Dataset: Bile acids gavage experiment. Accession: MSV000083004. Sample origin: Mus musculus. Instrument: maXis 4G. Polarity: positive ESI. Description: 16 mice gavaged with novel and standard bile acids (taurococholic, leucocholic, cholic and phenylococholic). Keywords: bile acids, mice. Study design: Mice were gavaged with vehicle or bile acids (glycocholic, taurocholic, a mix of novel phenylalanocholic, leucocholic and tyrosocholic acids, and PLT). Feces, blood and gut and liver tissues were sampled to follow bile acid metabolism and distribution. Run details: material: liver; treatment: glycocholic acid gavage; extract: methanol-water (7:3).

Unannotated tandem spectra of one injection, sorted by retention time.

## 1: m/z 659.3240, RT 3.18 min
230.1132 100
231.1197 18
398.1995 10
136.0748 9
141.1018 7
561.2712 6
187.1079 6
266.1501 6
231.0901 6
169.1063 6
213.0894 6
473.2585 5
214.0929 5
250.1184 5

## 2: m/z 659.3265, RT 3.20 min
230.1126 100
398.1965 14
136.0724 11
231.1132 8
491.2535 7
544.6329 7
399.2036 6
413.1631 6
169.0992 6
248.0885 6
601.2462 6
373.1694 6
328.1740 6
199.0679 5

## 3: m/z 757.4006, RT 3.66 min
284.1582 100
383.2285 82
256.1639 32
496.3116 19
384.2281 18
262.1004 13
285.1627 13
185.0915 13
243.1295 10
244.0905 10
213.1603 9
474.2491 8
342.2035 6
375.1872 6

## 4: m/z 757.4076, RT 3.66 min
284.1584 100
383.2278 85
384.2285 20
256.1642 18
185.0922 18
285.1640 14
375.1830 13
496.3086 11
262.1041 9
342.2000 9
243.1287 9
213.1620 7
244.0955 6
171.1131 6

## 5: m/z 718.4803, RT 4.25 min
260.1061 100
129.1031 58
102.0564 56
86.0974 55
104.0531 39
215.1367 38
373.1868 36
201.1212 32
120.0820 30
136.0744 28
300.1136 25
187.1436 25
149.0752 24
186.1228 20

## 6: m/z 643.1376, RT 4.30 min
333.0615 100
554.2392 27
129.1000 13
334.0678 9
138.0690 6
183.1678 6
126.0165 6
413.3010 5
123.0616 5
121.1042 5
386.2928 5
387.1930 5
400.2018 5
628.2476 5

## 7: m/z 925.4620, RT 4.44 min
922.0115 100
923.0096 28
260.1004 5

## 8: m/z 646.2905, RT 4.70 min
554.2455 100
556.2406 16
555.2348 14
573.2604 12
555.2668 11
463.2656 10
557.2482 9
572.2571 9
157.1032 8
575.2719 8
337.2523 8
462.2640 8
583.2188 7
284.1156 7

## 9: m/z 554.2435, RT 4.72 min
554.2440 100
148.0030 37
484.2488 25
413.2667 21
502.2554 18
520.2706 18
538.2756 16
395.2516 15
536.2327 15
462.2644 10
485.2462 9
337.2454 8
463.2756 7
377.2500 6

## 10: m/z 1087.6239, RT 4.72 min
538.2791 100
1053.5723 46
462.2654 30
1054.5729 24
560.2556 21
516.2926 20
480.2657 20
539.2805 19
1055.5713 18
498.2819 13
1054.4969 11
463.2619 11
1075.5658 11
1069.5341 11

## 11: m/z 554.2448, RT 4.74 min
554.2446 100
148.0050 34
484.2480 29
502.2577 24
413.2617 21
538.2790 14
520.2707 13
395.2529 11
536.2452 10
537.2325 7
337.2510 6
414.2661 6
462.2620 6
503.2630 5

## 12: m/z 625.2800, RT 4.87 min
622.0281 100
623.0322 24
540.0022 16
208.0590 13
477.9876 5
